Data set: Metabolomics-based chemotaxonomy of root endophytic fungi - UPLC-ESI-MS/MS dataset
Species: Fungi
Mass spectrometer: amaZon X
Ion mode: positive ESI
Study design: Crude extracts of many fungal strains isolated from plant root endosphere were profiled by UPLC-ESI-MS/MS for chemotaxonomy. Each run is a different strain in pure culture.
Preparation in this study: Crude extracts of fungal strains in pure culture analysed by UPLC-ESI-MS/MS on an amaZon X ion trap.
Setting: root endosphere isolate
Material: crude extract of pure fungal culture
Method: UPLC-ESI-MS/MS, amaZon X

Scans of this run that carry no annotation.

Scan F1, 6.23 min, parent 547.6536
(232.9537, 7) (234.9236, 4) (292.9346, 8) (301.9926, 2) (333.0110, 3) (360.0140, 17) (361.0168, 3) (361.9779, 9) (420.0107, 100) (421.0289, 17) (422.0070, 45) (423.0558, 5) (459.9906, 10) (461.0320, 4) (462.0516, 5)

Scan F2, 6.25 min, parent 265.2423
(121.1464, 11) (135.0931, 7) (139.1012, 32) (148.9587, 14) (150.0522, 18) (152.0529, 12) (178.0532, 11) (180.1780, 19) (191.8958, 7) (193.8564, 26) (202.1443, 8) (203.0488, 89) (204.2093, 24) (206.9890, 7) (209.0844, 11) (210.1148, 11) (216.8376, 10) (218.9270, 37) (219.9326, 17) (221.2694, 8) (223.1156, 26) (224.8344, 34) (228.0218, 25) (229.2090, 13) (236.9904, 11) (240.8652, 25) (242.9279, 14) (243.8029, 11) (244.1002, 10) (245.1469, 13) (246.2027, 25) (246.9368, 100) (247.2802, 75) (248.1471, 31) (249.2408, 19)

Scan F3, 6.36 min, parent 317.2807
(111.1051, 27) (135.9593, 12) (137.0530, 11) (154.1779, 15) (156.0528, 11) (195.9899, 9) (199.2093, 10) (217.0775, 61) (217.9280, 14) (218.9840, 38) (228.0219, 13) (228.2454, 18) (232.1204, 11) (241.1201, 11) (255.1248, 20) (257.1027, 33) (257.9279, 12) (258.9304, 12) (271.0376, 22) (271.8658, 12) (272.8836, 43) (274.0468, 24) (278.9905, 14) (285.0355, 79) (286.7719, 20) (287.8868, 26) (288.1218, 16) (290.1440, 22) (298.0972, 21) (298.3438, 12) (299.0591, 82) (301.7722, 11) (303.0596, 100) (304.0029, 47) (311.1798, 26) (314.6780, 11)

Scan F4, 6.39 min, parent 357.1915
(121.0841, 5) (170.1354, 7) (194.0532, 6) (211.2080, 6) (212.0966, 16) (229.2406, 4) (255.0219, 4) (256.9913, 5) (265.1163, 4) (272.1470, 9) (282.7106, 12) (283.2305, 5) (297.1090, 7) (307.0214, 4) (310.1576, 3) (311.1837, 16) (312.3053, 5) (321.2715, 3) (329.7455, 3) (330.0115, 9) (334.9046, 7) (335.9584, 7) (337.2526, 6) (338.0764, 14) (339.1768, 100) (340.1637, 6) (340.7518, 6) (341.1239, 3) (349.1468, 7)

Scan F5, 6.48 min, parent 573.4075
(262.9950, 9) (370.1931, 9) (381.9281, 11) (398.1281, 10) (411.1780, 11) (438.1740, 13) (442.0694, 14) (442.3060, 8) (455.3339, 9) (458.2392, 9) (472.7238, 9) (479.9619, 8) (495.0858, 17) (498.2449, 10) (500.2045, 13) (501.0969, 9) (510.6562, 9) (513.1311, 17) (518.1790, 9) (526.7643, 9) (528.0806, 18) (537.1331, 21) (540.1907, 12) (541.2255, 9) (541.9816, 11) (542.2648, 8) (543.6558, 9) (549.3847, 15) (549.9835, 9) (554.0005, 25) (554.2481, 13) (555.1035, 100) (556.1954, 62) (557.0455, 31) (563.9935, 15) (565.7406, 9)

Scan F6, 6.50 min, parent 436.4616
(124.1212, 12) (136.8886, 16) (137.1529, 17) (167.1466, 17) (171.1302, 9) (187.0799, 10) (195.1257, 19) (246.2206, 21) (259.1671, 12) (271.0801, 17) (276.1458, 13) (277.1952, 68) (278.3019, 9) (289.1062, 10) (295.2103, 53) (303.1992, 63) (304.1535, 18) (335.1444, 11) (388.9155, 10) (390.9984, 49) (391.2462, 9) (393.1969, 14) (400.2471, 44) (401.2132, 23) (403.4915, 9) (405.8813, 13) (407.0045, 9) (412.9673, 9) (414.6950, 15) (416.0971, 16) (417.0580, 59) (417.3437, 11) (418.1646, 36) (419.2328, 100) (420.1240, 23) (432.7302, 9)

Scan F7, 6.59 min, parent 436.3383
(124.0834, 5) (137.0786, 10) (153.0598, 4) (167.1074, 7) (193.2048, 4) (230.1472, 4) (241.1628, 4) (246.1473, 11) (255.2094, 4) (256.9595, 4) (259.1373, 12) (271.0319, 5) (276.0518, 7) (277.1995, 28) (278.0635, 6) (281.1068, 5) (295.1254, 16) (303.1735, 6) (305.2264, 5) (307.1742, 4) (361.1337, 5) (376.1117, 4) (377.2616, 5) (382.2220, 4) (389.1336, 5) (400.2336, 16) (401.1865, 18) (406.9372, 4) (417.2098, 22) (418.0612, 9) (418.2498, 7) (419.0541, 100) (419.2955, 8) (420.0285, 17) (420.2528, 11) (427.9670, 4)

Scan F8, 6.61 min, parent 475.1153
(162.0149, 4) (237.2077, 28) (238.1587, 4) (265.1398, 100) (266.1440, 13) (286.1391, 2) (293.1148, 11) (294.2394, 2) (295.0056, 3) (361.1776, 2) (416.0994, 2) (437.2252, 6) (438.1850, 6) (439.1466, 9) (440.1803, 3) (440.4250, 2) (455.2153, 13) (455.9836, 4) (456.2266, 9) (457.2030, 28) (458.2148, 13) (458.8029, 3) (459.2574, 5)

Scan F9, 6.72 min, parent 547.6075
(207.9853, 2) (232.9566, 7) (234.0300, 3) (234.9804, 2) (292.9998, 9) (294.9485, 3) (299.9893, 3) (360.0503, 22) (361.0124, 4) (361.9655, 11) (420.0459, 100) (421.0180, 22) (422.0374, 50) (460.0393, 13) (461.0387, 2) (528.0973, 3) (530.0566, 2) (531.1959, 4) (533.0813, 2)

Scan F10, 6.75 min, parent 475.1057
(161.0287, 4) (265.1556, 22) (287.2321, 5) (302.0456, 4) (304.1844, 5) (306.0408, 4) (335.1699, 6) (375.0711, 4) (385.0787, 4) (400.1967, 4) (411.1625, 7) (414.1692, 5) (415.2314, 7) (417.2315, 4) (431.0218, 4) (431.9381, 5) (433.0790, 6) (434.7418, 5) (437.1418, 8) (438.1957, 17) (439.2300, 13) (440.2209, 21) (441.2487, 15) (444.0532, 4) (445.4297, 5) (447.2278, 9) (455.1893, 31) (456.1705, 50) (456.8286, 6) (457.1296, 25) (457.3280, 6) (458.3033, 100) (458.9418, 6) (459.2470, 25) (464.2093, 4) (465.2092, 5)

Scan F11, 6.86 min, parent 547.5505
(232.9558, 6) (292.9708, 7) (294.9493, 3) (299.9737, 3) (301.9493, 3) (342.0164, 3) (359.9959, 23) (361.0440, 3) (362.0067, 11) (420.0356, 100) (421.0280, 19) (422.0425, 38) (460.0543, 7) (529.0336, 3) (531.2445, 2)

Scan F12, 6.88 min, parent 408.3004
(135.0809, 3) (137.0746, 3) (145.0729, 4) (150.0782, 3) (157.1177, 4) (167.0531, 3) (173.0421, 4) (189.1305, 3) (215.1416, 4) (259.1791, 3) (270.2095, 3) (277.1934, 7) (283.1160, 7) (295.1684, 12) (297.1641, 3) (310.2422, 5) (319.1674, 3) (344.9337, 4) (345.1452, 4) (347.1613, 13) (349.8489, 4) (360.9474, 5) (362.0627, 100) (363.0765, 23) (364.1545, 7) (373.1356, 4) (373.3173, 5) (380.9807, 5) (388.3229, 5) (388.9902, 11) (389.2422, 12) (389.9968, 10) (390.2515, 21) (390.9642, 5) (391.3615, 8) (392.1699, 5)

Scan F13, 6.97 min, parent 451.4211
(137.0778, 2) (139.0952, 7) (277.2004, 5) (295.2426, 9) (320.1540, 2) (389.2695, 6) (397.2201, 3) (407.2509, 12) (408.3073, 4) (410.0596, 3) (415.2265, 91) (416.2837, 24) (417.2434, 5) (432.1468, 2) (433.2511, 100) (434.2290, 22) (435.2632, 5)

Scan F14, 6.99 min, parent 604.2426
(295.2227, 6) (296.1823, 2) (376.2713, 3) (394.2847, 58) (395.2878, 13) (422.2786, 44) (423.2619, 16) (428.0573, 3) (439.3111, 31) (440.2823, 9) (441.3360, 3) (567.2986, 2) (568.2651, 100) (569.2312, 26) (569.3932, 3) (584.2362, 4) (585.0518, 9) (585.2921, 4) (586.2457, 49) (586.8902, 4) (587.2225, 13)

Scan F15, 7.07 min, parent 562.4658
(259.2474, 3) (260.1957, 5) (268.0141, 4) (277.2155, 13) (278.1854, 3) (295.2121, 100) (296.1976, 19) (392.1960, 14) (393.1748, 2) (430.2284, 3) (544.1500, 2) (546.2384, 2)

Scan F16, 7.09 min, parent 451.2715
(165.1057, 12) (246.0986, 15) (253.0682, 17) (264.2406, 10) (276.0638, 13) (277.1453, 39) (293.2242, 10) (295.1673, 29) (305.1710, 14) (309.2032, 10) (320.2240, 55) (321.2048, 11) (387.0938, 15) (391.9264, 14) (393.1328, 22) (399.3361, 19) (400.2873, 44) (404.9342, 13) (407.9971, 10) (409.3670, 12) (415.1782, 65) (415.3239, 16) (416.1529, 12) (419.1190, 14) (420.1467, 11) (421.8068, 21) (423.1745, 19) (429.5206, 17) (432.2377, 56) (433.2365, 100) (434.2281, 55) (435.0952, 37) (437.0259, 13) (438.3028, 10) (440.3373, 12) (442.6643, 12)

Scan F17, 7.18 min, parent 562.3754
(268.0931, 7) (277.2043, 11) (278.0986, 3) (295.1938, 76) (296.2242, 9) (297.2106, 3) (392.1291, 12) (393.2219, 5) (401.1207, 2) (421.1982, 2) (429.3119, 5) (430.1192, 3) (431.3311, 2) (447.1886, 3) (509.3514, 2) (515.0853, 3) (518.2714, 3) (521.0102, 2) (526.1520, 3) (537.7656, 2) (540.0259, 3) (543.2272, 6) (543.7383, 3) (544.2466, 100) (545.2161, 31) (545.3246, 4) (546.1725, 9) (551.6737, 2) (553.1794, 2)

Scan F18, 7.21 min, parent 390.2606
(117.0429, 18) (137.0834, 19) (138.0396, 11) (149.0862, 13) (159.1680, 14) (167.0297, 45) (191.1340, 12) (207.0657, 17) (217.1976, 16) (219.0536, 13) (223.0268, 20) (223.9417, 12) (231.2006, 11) (232.1117, 13) (237.0714, 34) (239.0556, 11) (241.1412, 37) (249.1383, 12) (259.1319, 18) (269.0242, 100) (271.0109, 27) (277.2234, 49) (278.1809, 25) (282.2112, 15) (295.2899, 58) (343.9739, 16) (345.2626, 22) (361.9102, 12) (368.6657, 12) (370.2134, 12) (371.1794, 27) (372.1057, 49) (373.0129, 13) (381.1171, 13) (383.2718, 11) (388.1729, 12)

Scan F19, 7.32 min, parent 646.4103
(288.0970, 2) (295.1704, 8) (296.3086, 2) (323.2843, 4) (324.2246, 2) (376.3458, 2) (394.2749, 55) (395.2755, 13) (396.3044, 2) (421.8185, 5) (422.2640, 52) (422.8014, 2) (423.2685, 15) (424.3595, 3) (439.3192, 41) (440.3088, 16) (441.3034, 5) (567.0096, 3) (609.2139, 2) (610.2577, 100) (611.2544, 46) (612.2609, 4) (627.3236, 12) (628.2662, 72) (628.8908, 4) (629.2009, 19) (630.2111, 3) (639.7562, 2)

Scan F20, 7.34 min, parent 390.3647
(131.0665, 9) (150.9906, 9) (163.0045, 11) (195.0051, 14) (211.0701, 27) (219.0060, 21) (223.0185, 30) (223.2656, 12) (237.1702, 10) (238.0291, 15) (240.9749, 9) (244.1524, 20) (250.9280, 12) (267.1345, 18) (268.9849, 17) (270.9935, 13) (271.1469, 10) (277.1778, 10) (283.2343, 15) (294.9996, 15) (295.2611, 51) (296.2058, 10) (304.9705, 15) (330.1292, 10) (334.0530, 18) (345.1219, 15) (348.0923, 17) (353.0596, 12) (362.0859, 12) (371.1512, 74) (371.7417, 9) (372.2724, 41) (373.0940, 100) (373.9387, 11) (374.1902, 14) (374.9281, 14)

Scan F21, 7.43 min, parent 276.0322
(121.1242, 17) (131.0499, 7) (133.0657, 11) (135.1504, 15) (137.0764, 8) (145.0733, 9) (147.1048, 28) (149.1368, 50) (157.0785, 8) (159.1343, 10) (161.1776, 24) (163.1407, 23) (167.0932, 22) (169.0734, 7) (175.1236, 28) (177.1254, 13) (179.0614, 21) (183.0719, 15) (187.1092, 9) (189.1800, 7) (193.0863, 13) (195.1369, 12) (201.0963, 11) (207.1654, 10) (213.1598, 10) (215.1797, 49) (219.0974, 12) (221.1915, 12) (229.1485, 43) (231.1549, 15) (239.1199, 73) (240.1715, 8) (241.1826, 32) (257.1683, 100) (258.1718, 23) (259.1906, 36)

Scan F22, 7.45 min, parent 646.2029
(351.1292, 4) (393.1724, 4) (393.3964, 3) (394.2784, 3) (439.2875, 100) (440.2970, 26) (441.3182, 2) (602.1072, 3) (610.2424, 2) (626.8978, 2) (627.2693, 14) (628.2285, 9) (629.2540, 5)

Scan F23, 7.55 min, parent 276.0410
(105.1412, 18) (109.1283, 14) (119.0844, 9) (122.1388, 14) (133.0890, 21) (135.1247, 16) (137.1329, 9) (141.1809, 10) (145.1580, 15) (147.1472, 24) (153.1306, 10) (159.0517, 19) (161.1232, 24) (163.0825, 11) (169.1715, 12) (173.1383, 19) (175.1948, 12) (177.1346, 11) (181.0917, 9) (183.1404, 12) (185.1226, 10) (193.0365, 11) (195.0614, 9) (197.1637, 9) (199.2012, 9) (203.1444, 10) (215.1483, 43) (216.1170, 11) (217.1880, 13) (229.1271, 18) (239.1402, 64) (240.1334, 11) (241.1428, 21) (257.1714, 100) (258.1823, 25) (259.1028, 43)

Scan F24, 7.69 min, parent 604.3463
(207.9904, 2) (277.1753, 4) (295.0621, 2) (295.9375, 4) (297.2114, 2) (298.8966, 2) (340.4012, 2) (394.2676, 19) (395.2555, 8) (412.8657, 2) (422.2805, 28) (423.2896, 8) (433.1480, 2) (460.0010, 2) (473.2101, 2) (504.2362, 2) (539.0417, 3) (543.0825, 4) (544.9608, 6) (547.3041, 2) (555.3704, 2) (559.2083, 3) (561.9872, 3) (567.2078, 2) (568.2983, 100) (569.2645, 36) (570.1825, 3) (581.6491, 2) (583.2505, 4) (585.1755, 20) (586.2300, 54) (586.6864, 4) (587.2549, 17) (588.1964, 5) (591.3960, 2)

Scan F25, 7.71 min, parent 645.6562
(393.2776, 6) (394.2946, 4) (421.2298, 3) (439.2937, 100) (440.3376, 29) (441.2406, 2) (626.2302, 9) (627.3069, 29) (628.2911, 14) (629.0418, 3) (629.3168, 3)

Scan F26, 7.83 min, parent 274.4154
(105.0731, 21) (106.1121, 15) (119.1382, 22) (133.1171, 16) (144.0270, 21) (145.1175, 42) (147.0722, 19) (148.9089, 11) (157.0402, 34) (159.1712, 46) (161.0630, 13) (171.2226, 21) (173.1178, 59) (177.1607, 13) (183.0863, 25) (186.1158, 13) (189.2266, 18) (191.0165, 18) (193.1123, 24) (201.1501, 17) (204.9905, 17) (213.1483, 15) (226.9953, 12) (228.2379, 23) (229.0278, 35) (239.1014, 30) (243.0221, 22) (244.9896, 37) (246.9774, 27) (255.1118, 38) (255.2982, 20) (256.2033, 100) (256.8659, 15) (257.1688, 45) (257.2618, 10) (258.1134, 23)

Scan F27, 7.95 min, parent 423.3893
(175.0616, 5) (253.2238, 3) (265.1339, 2) (279.1640, 2) (280.1125, 4) (281.2197, 2) (293.2470, 2) (295.2335, 6) (308.1713, 2) (309.2588, 3) (311.3251, 2) (317.2784, 4) (327.1867, 3) (334.0930, 2) (348.1284, 3) (355.1201, 100) (356.0966, 21) (363.1610, 3) (365.2395, 2) (367.0987, 4) (369.1910, 2) (376.1384, 2) (378.1844, 5) (380.9801, 4) (386.1628, 3) (387.2521, 7) (395.1784, 8) (403.7921, 2) (404.1940, 8) (404.8896, 2) (405.2362, 29) (406.2748, 9) (407.1981, 3) (414.1236, 4)

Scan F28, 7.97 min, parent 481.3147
(167.1447, 7) (169.0548, 100) (170.0952, 17) (171.1759, 5) (241.1807, 6) (295.2023, 8) (311.9146, 4) (317.2064, 14) (321.1961, 5) (325.1342, 4) (330.0685, 20) (331.1771, 9) (332.1103, 17) (348.0931, 26) (349.0538, 16) (351.1952, 6) (363.2719, 5) (366.1891, 10) (367.0877, 7) (369.0887, 8) (394.1612, 5) (407.2028, 5) (422.0709, 5) (424.1013, 6) (435.1451, 9) (437.3488, 4) (445.1850, 4) (446.1499, 6) (447.1874, 4) (454.0944, 4) (461.2177, 24) (462.1128, 38) (462.8143, 6) (463.2414, 37) (464.2314, 33) (465.1682, 42)

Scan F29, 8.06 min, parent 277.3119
(109.1105, 9) (121.1529, 14) (133.1320, 6) (135.0625, 18) (145.1296, 7) (147.1042, 15) (149.1121, 16) (153.0616, 6) (157.0879, 9) (161.1607, 20) (163.1440, 11) (171.1326, 15) (173.0829, 5) (175.1441, 20) (176.2261, 4) (177.2041, 10) (178.1586, 6) (179.0999, 11) (185.1083, 9) (187.1549, 5) (189.1013, 22) (193.1491, 15) (195.1314, 19) (199.1407, 8) (203.1203, 6) (207.1294, 43) (215.1615, 4) (217.1964, 37) (218.1799, 9) (221.1230, 20) (231.2092, 17) (232.1969, 5) (241.1672, 77) (242.1271, 9) (259.1613, 100) (260.2144, 11)

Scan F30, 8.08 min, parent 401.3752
(129.0075, 11) (183.1030, 10) (201.0303, 100) (202.0971, 8) (252.1163, 3) (262.0710, 3) (293.1509, 3) (311.1049, 17) (313.1780, 2) (328.2905, 2) (329.0440, 36) (330.0047, 6) (355.1466, 2) (357.0733, 3) (362.1338, 4) (365.0810, 3) (367.2003, 4) (383.1702, 13) (384.1438, 4) (385.2752, 2) (388.0479, 2) (393.0565, 3)

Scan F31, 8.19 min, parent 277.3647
(121.1064, 16) (122.1397, 11) (123.1418, 16) (131.0962, 11) (133.1003, 10) (134.0927, 7) (135.0499, 16) (137.0874, 14) (145.0853, 7) (147.0705, 24) (149.0980, 31) (159.1620, 12) (161.0782, 7) (162.1679, 11) (163.1495, 22) (171.1679, 24) (173.1700, 8) (175.2060, 28) (177.1138, 7) (179.0715, 7) (181.0971, 12) (185.1425, 14) (189.0274, 18) (193.0869, 31) (203.1003, 13) (207.1409, 58) (217.2326, 51) (221.0887, 26) (230.1130, 11) (231.1330, 16) (241.2229, 74) (242.1327, 13) (243.1607, 13) (258.0025, 17) (259.1774, 100) (260.1634, 11)

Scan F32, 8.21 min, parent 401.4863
(170.9878, 8) (183.0665, 16) (184.0076, 9) (200.0509, 9) (201.0562, 100) (218.0030, 8) (271.9576, 8) (282.1175, 11) (288.2346, 11) (293.1156, 8) (299.1972, 10) (308.9407, 8) (309.9155, 10) (311.1006, 31) (312.1368, 11) (328.9509, 31) (329.1342, 23) (338.1313, 11) (349.0858, 8) (351.0358, 13) (354.0147, 10) (354.9207, 16) (361.8967, 13) (364.2117, 16) (365.3046, 16) (370.2015, 17) (371.9612, 7) (372.9955, 11) (382.2109, 40) (383.1950, 88) (384.1815, 20) (385.2299, 13) (388.1037, 47) (391.1158, 11) (393.7902, 16) (399.4248, 11)

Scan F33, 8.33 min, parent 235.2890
(119.1347, 13) (120.1417, 5) (128.8968, 4) (132.0950, 4) (133.0721, 7) (138.9793, 4) (141.0936, 6) (147.0911, 31) (157.0868, 37) (159.1171, 76) (160.0933, 12) (161.0620, 4) (162.0278, 5) (165.1168, 8) (167.1015, 4) (173.0549, 4) (175.1378, 56) (176.1937, 18) (177.0606, 9) (179.1658, 30) (185.0848, 36) (186.1794, 4) (189.1314, 100) (190.0016, 8) (191.1666, 58) (192.1525, 5) (193.0461, 9) (203.0840, 67) (204.0915, 5) (206.1149, 3) (207.1005, 42) (208.0655, 5) (208.2436, 5) (215.1618, 10) (216.0914, 9) (217.0876, 21)

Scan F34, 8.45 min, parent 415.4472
(115.1186, 3) (119.1361, 100) (120.1602, 8) (127.0586, 8) (133.1116, 15) (145.0120, 3) (151.0710, 4) (247.0513, 7) (259.0317, 5) (277.0495, 11) (278.0527, 2) (279.0907, 6) (295.0530, 40) (397.1492, 15) (398.1679, 3)

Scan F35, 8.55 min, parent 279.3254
(121.1388, 13) (131.1062, 11) (135.0833, 16) (137.1801, 13) (145.1262, 7) (147.1302, 7) (149.1278, 33) (150.1611, 3) (151.1532, 8) (153.1120, 14) (159.1321, 15) (161.1239, 8) (163.1485, 14) (165.1145, 10) (167.1223, 21) (168.1373, 3) (173.1551, 13) (175.1774, 3) (177.1308, 23) (179.1876, 9) (181.1547, 21) (187.1207, 7) (191.1410, 4) (195.1018, 22) (201.1916, 4) (205.2256, 5) (209.1602, 8) (217.2505, 3) (219.2119, 22) (223.1800, 7) (233.2043, 5) (237.2151, 3) (243.1650, 100) (244.1916, 18) (261.1778, 81) (262.1901, 19)

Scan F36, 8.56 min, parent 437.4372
(159.0842, 6) (209.0532, 6) (241.1078, 8) (243.0480, 8) (244.0857, 7) (263.1237, 4) (275.1694, 7) (277.1551, 5) (281.2328, 10) (285.0767, 11) (291.0847, 4) (295.1445, 5) (298.0946, 11) (303.0884, 100) (304.0392, 13) (307.0844, 5) (310.2760, 4) (322.1475, 5) (329.1141, 5) (337.0851, 10) (350.1776, 8) (360.9908, 10) (379.2411, 7) (384.2093, 4) (387.3030, 4) (393.2379, 5) (394.0562, 12) (400.1613, 5) (407.0885, 9) (407.2553, 4) (408.1638, 5) (418.1595, 22) (419.1436, 7) (421.1796, 21) (427.4909, 4) (428.9599, 6)

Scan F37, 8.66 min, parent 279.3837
(117.1594, 8) (131.1298, 14) (133.1749, 10) (135.1225, 25) (137.1046, 10) (139.1378, 8) (145.1078, 16) (147.1740, 13) (149.1510, 35) (150.1143, 12) (151.1451, 8) (153.0754, 14) (159.1541, 9) (161.1565, 14) (163.1816, 35) (164.1460, 7) (165.1297, 16) (167.1169, 14) (173.1634, 21) (177.1593, 29) (181.1433, 26) (187.1979, 13) (195.1586, 21) (207.1428, 10) (209.1614, 10) (217.1303, 10) (219.2397, 18) (223.0846, 7) (231.1211, 9) (242.1622, 8) (243.1752, 95) (244.1506, 12) (259.1849, 15) (260.2065, 17) (261.2027, 100) (262.1699, 10)

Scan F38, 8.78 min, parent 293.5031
(105.1460, 4) (109.1507, 25) (119.1580, 5) (131.1175, 4) (133.1609, 4) (135.1435, 2) (137.1143, 90) (138.1003, 7) (145.1478, 3) (147.1598, 8) (149.1498, 3) (155.0759, 6) (157.1872, 3) (159.1268, 5) (161.1452, 4) (163.1497, 8) (165.1465, 54) (166.1489, 6) (169.0822, 4) (173.1277, 8) (175.1744, 3) (177.1425, 4) (183.1451, 3) (187.1008, 4) (191.1198, 9) (197.1156, 4) (205.1262, 2) (213.1500, 3) (215.1720, 7) (229.2083, 7) (239.1568, 18) (240.1756, 3) (257.1944, 22) (258.1806, 3) (275.1869, 100) (276.1878, 19)

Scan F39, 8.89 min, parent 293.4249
(109.1218, 23) (121.1421, 5) (123.1321, 3) (137.0708, 80) (138.0420, 6) (145.0970, 3) (147.1025, 11) (152.9989, 2) (155.0779, 7) (159.0661, 4) (161.0937, 4) (163.1212, 7) (165.1149, 47) (166.1599, 4) (169.0845, 2) (173.0558, 6) (175.1362, 3) (177.1600, 2) (179.1430, 4) (181.1118, 3) (183.0453, 6) (187.1366, 5) (191.1156, 4) (193.0860, 3) (205.2101, 4) (213.1342, 2) (215.1129, 4) (229.1475, 4) (233.1045, 3) (239.1242, 13) (240.1630, 4) (247.0402, 3) (257.1976, 16) (258.2095, 6) (275.2003, 100) (276.2259, 17)

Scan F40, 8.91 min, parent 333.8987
(193.0604, 11) (315.1721, 100) (316.1588, 22) (317.1698, 7)
